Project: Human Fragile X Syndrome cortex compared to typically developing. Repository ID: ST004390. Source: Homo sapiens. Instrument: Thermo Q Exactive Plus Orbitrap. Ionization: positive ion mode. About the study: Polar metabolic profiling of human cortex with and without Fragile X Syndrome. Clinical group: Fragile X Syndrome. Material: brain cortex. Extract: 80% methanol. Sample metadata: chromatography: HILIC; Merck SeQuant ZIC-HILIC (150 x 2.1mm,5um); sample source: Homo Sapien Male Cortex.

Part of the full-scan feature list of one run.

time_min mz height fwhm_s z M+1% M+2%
11.56 70.066 2.6e5 31 - - -
11.56 876.818 2.3e5 17 - - -
11.56 735.431 2.1e5 13 - - -
11.56 670.628 2.0e5 20 - - -
11.56 786.254 1.8e5 17 - - -
11.56 814.476 1.8e5 19 - - -
11.56 633.485 1.5e5 15 - - -
11.56 714.640 1.4e5 7 - - -
11.56 691.315 1.3e5 13 - - -
11.59 760.012 4.8e5 13 - - -
11.59 690.982 4.4e5 9 - - -
11.59 691.194 4.0e5 9 - - -
11.59 712.605 3.6e5 16 - - -
11.59 712.668 3.5e5 12 - - -
11.59 651.697 2.8e5 22 - - -
11.59 651.811 2.7e5 23 - - -
11.59 670.895 2.7e5 16 - - -
11.59 691.012 2.5e5 22 - - -
11.59 814.228 2.4e5 10 - - -
11.59 651.554 2.3e5 20 - - -
11.59 911.734 1.0e5 9 - - -
11.59 424.102 1.0e5 13 - - -
11.61 760.179 4.4e5 10 - - -
11.61 670.718 3.8e5 20 - - -
11.61 712.574 3.8e5 16 - - -
11.61 670.688 3.7e5 15 - - -
11.61 760.112 3.7e5 19 - - -
11.61 651.669 3.7e5 22 - - -
11.61 633.569 3.6e5 7 - - -
11.61 735.495 3.4e5 16 - - -
11.61 814.369 3.3e5 12 - - -
11.61 715.137 3.2e5 9 - - -
11.61 690.951 3.1e5 16 3 89 -
11.61 735.625 3.1e5 12 - - -
11.61 712.512 2.9e5 15 - - -
11.61 876.858 2.8e5 10 - - -
11.61 712.825 2.7e5 12 - - -
11.61 876.973 2.3e5 6 - - -
11.61 712.793 2.3e5 20 - - -
11.61 691.255 2.2e5 19 - - -
11.61 786.147 2.1e5 22 - - -
11.61 670.276 2.0e5 12 - - -
11.61 691.377 2.0e5 10 - - -
11.61 844.420 1.6e5 7 - - -
11.64 712.637 4.7e5 16 - - -
11.64 670.865 4.7e5 13 - - -
11.64 735.722 3.8e5 9 - - -
11.64 735.561 3.1e5 16 - - -
11.64 690.890 2.2e5 9 3 183 -
11.64 950.053 2.0e5 12 - - -
11.64 876.896 2.0e5 12 - - -
11.64 693.650 2.0e5 9 - - -
11.64 673.157 1.9e5 13 - - -
11.64 651.755 1.8e5 9 - - -
11.64 760.312 1.7e5 16 - - -
11.64 991.182 1.4e5 17 - - -
11.64 670.982 1.4e5 19 - - -
11.64 735.365 1.3e5 10 - - -
11.64 357.249 1.1e5 29 - - -
11.64 786.459 1.1e5 13 - - -
11.66 712.700 5.4e5 15 - - -
11.66 670.835 5.0e5 16 - - -
11.66 712.542 4.2e5 6 - - -
11.66 735.690 4.2e5 16 - - -
11.66 691.163 3.9e5 19 - - -
11.66 949.885 1.4e5 10 - - -
11.66 653.753 1.0e5 15 - - -
11.66 652.182 8.7e4 22 - - -
11.69 670.924 4.1e5 17 - - -
11.69 670.746 3.5e5 9 - - -
11.69 760.145 3.3e5 9 - - -
11.69 735.527 3.2e5 19 - - -
11.69 760.078 2.9e5 17 - - -
11.69 814.333 2.5e5 19 - - -
11.69 735.786 2.2e5 19 - - -
11.69 690.617 2.2e5 13 - - -
11.69 760.246 2.1e5 17 - - -
11.69 712.139 1.8e5 13 - - -
11.69 844.456 1.7e5 15 - - -
11.69 651.526 1.6e5 12 - - -
11.69 670.334 1.6e5 10 - - -
11.69 671.042 1.5e5 13 - - -
11.69 651.898 1.3e5 10 - - -
11.69 786.391 1.2e5 20 - - -
11.69 715.167 1.2e5 13 - - -
11.71 215.154 3.4e5 22 - - -
11.71 735.657 3.3e5 16 - - -
11.71 651.640 2.9e5 16 - - -
11.71 712.888 2.3e5 9 - - -
11.71 814.261 1.7e5 13 - - -
11.71 760.278 1.7e5 16 - - -
11.71 844.494 1.5e5 13 - - -
11.73 949.927 2.0e5 9 - - -
11.73 760.212 1.6e5 25 - - -
11.76 691.073 3.9e5 17 - - -
11.76 651.612 2.4e5 20 - - -
11.76 738.300 1.9e5 9 - - -
11.76 691.346 1.3e5 15 - - -
11.76 988.819 1.2e5 15 - - -
11.78 189.135 4.7e5 22 - - -
